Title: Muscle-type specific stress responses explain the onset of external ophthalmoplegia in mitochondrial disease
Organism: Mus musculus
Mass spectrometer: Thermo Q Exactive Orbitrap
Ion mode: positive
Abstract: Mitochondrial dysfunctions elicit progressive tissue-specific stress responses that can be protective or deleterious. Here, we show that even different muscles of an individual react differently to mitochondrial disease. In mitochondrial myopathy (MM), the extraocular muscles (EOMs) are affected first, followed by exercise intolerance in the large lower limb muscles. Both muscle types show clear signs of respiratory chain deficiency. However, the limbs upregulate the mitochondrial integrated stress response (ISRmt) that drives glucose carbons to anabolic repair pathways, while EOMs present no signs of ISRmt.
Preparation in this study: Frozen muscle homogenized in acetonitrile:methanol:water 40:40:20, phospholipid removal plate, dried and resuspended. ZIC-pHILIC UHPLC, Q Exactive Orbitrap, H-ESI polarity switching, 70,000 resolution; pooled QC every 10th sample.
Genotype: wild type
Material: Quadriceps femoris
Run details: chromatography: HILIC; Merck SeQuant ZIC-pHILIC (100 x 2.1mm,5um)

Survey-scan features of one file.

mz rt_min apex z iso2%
132.077 11.95 7.0e6 - -
74.096 11.95 6.5e6 - -
156.077 11.99 5.7e6 - -
242.642 11.99 2.5e6 2 -
74.096 12.11 7.6e6 - -
305.098 12.13 6.9e6 1 2
350.156 12.13 3.1e6 1 2
156.077 12.15 6.7e6 - -
132.077 12.25 5.5e6 - -
74.097 12.31 7.7e6 1 -
176.165 12.37 2.4e7 1 -
176.165 12.47 2.3e7 - -
126.103 12.47 2.5e6 - -
212.095 12.51 2.6e7 1 -
156.077 12.51 7.9e6 - -
132.077 12.51 5.3e6 - -
118.086 12.51 2.7e6 - -
74.096 12.63 7.7e6 - -
126.103 12.63 7.2e6 1 -
118.086 12.63 2.8e6 - -
83.060 12.63 2.5e6 - -
74.096 12.99 7.7e6 - -
118.086 12.99 2.7e6 - -
74.096 13.13 8.0e6 - -
74.096 13.17 8.6e6 - -
132.077 13.19 2.6e6 - -
74.096 13.21 9.7e6 - -
118.086 13.21 3.3e6 - -
83.060 13.21 2.4e6 - -
203.150 13.26 3.7e6 1 -
132.077 13.32 2.2e6 - -
118.086 13.46 2.9e6 - -
156.077 13.46 2.7e6 - -
104.107 13.58 6.9e7 - -
62.060 13.64 3.6e6 1 -
74.096 13.66 1.1e7 1 -
105.110 13.66 7.6e6 1 -
62.060 13.66 3.8e6 1 -
104.107 13.70 1.6e8 1 -
189.160 13.72 1.5e7 1 1
74.096 13.74 9.2e6 - -
104.107 13.80 1.5e8 - -
357.250 13.86 1.6e7 1 2
179.630 13.86 3.1e6 - -
74.096 13.90 9.6e6 - -
105.110 13.90 3.4e6 - -
179.129 13.94 2.9e7 2 -
74.096 13.98 1.1e7 - -
118.086 13.98 3.9e6 - -
133.097 13.98 3.9e6 1 1
114.066 13.98 3.8e6 - -
104.071 13.98 2.5e6 - -
74.096 14.08 8.8e6 - -
118.086 14.08 2.9e6 - -
74.097 14.26 6.9e6 - -
118.086 14.38 3.1e6 - -
74.096 14.50 1.0e7 - -
114.066 14.50 2.7e6 - -
74.096 14.62 9.5e6 - -
132.102 14.83 2.5e6 1 -
74.096 14.91 9.9e6 - -
112.087 14.93 6.1e6 - -
130.086 14.93 3.9e6 - -
246.181 14.95 2.8e7 1 1
74.096 15.03 1.0e7 - -
130.086 15.03 7.6e6 1 1
147.113 15.05 2.5e7 1 -
112.087 15.05 7.5e6 - -
74.096 15.15 1.0e7 - -
112.087 15.15 9.9e6 1 -
118.086 15.15 3.6e6 - -
114.066 15.15 3.2e6 - -
104.071 15.21 2.2e6 - -
83.060 15.21 2.1e6 - -
74.096 15.47 1.1e7 - -
118.086 15.51 3.4e6 - -
114.066 15.51 2.9e6 - -
118.086 15.65 2.5e6 - -
175.119 15.71 7.5e7 1 -
74.096 15.80 8.5e6 - -
118.086 15.80 3.3e6 - -
74.096 16.06 9.8e6 - -
118.086 16.08 3.0e6 - -
112.087 16.08 2.6e6 - -
74.096 16.26 1.1e7 - -
74.096 16.46 8.5e6 - -
74.096 16.54 9.1e6 - -
74.097 16.62 5.6e6 - -
118.086 16.70 2.4e6 - -
74.096 16.90 1.0e7 - -
118.086 16.90 3.1e6 - -
114.066 16.90 2.5e6 - -
114.066 17.12 2.4e6 - -
74.096 17.18 9.6e6 1 -
74.097 17.32 7.8e6 - -
74.096 17.44 9.9e6 - -
114.066 17.46 2.3e6 - -
132.077 17.50 2.6e6 1 1
74.097 17.52 8.9e6 - -
74.096 17.56 1.1e7 1 -
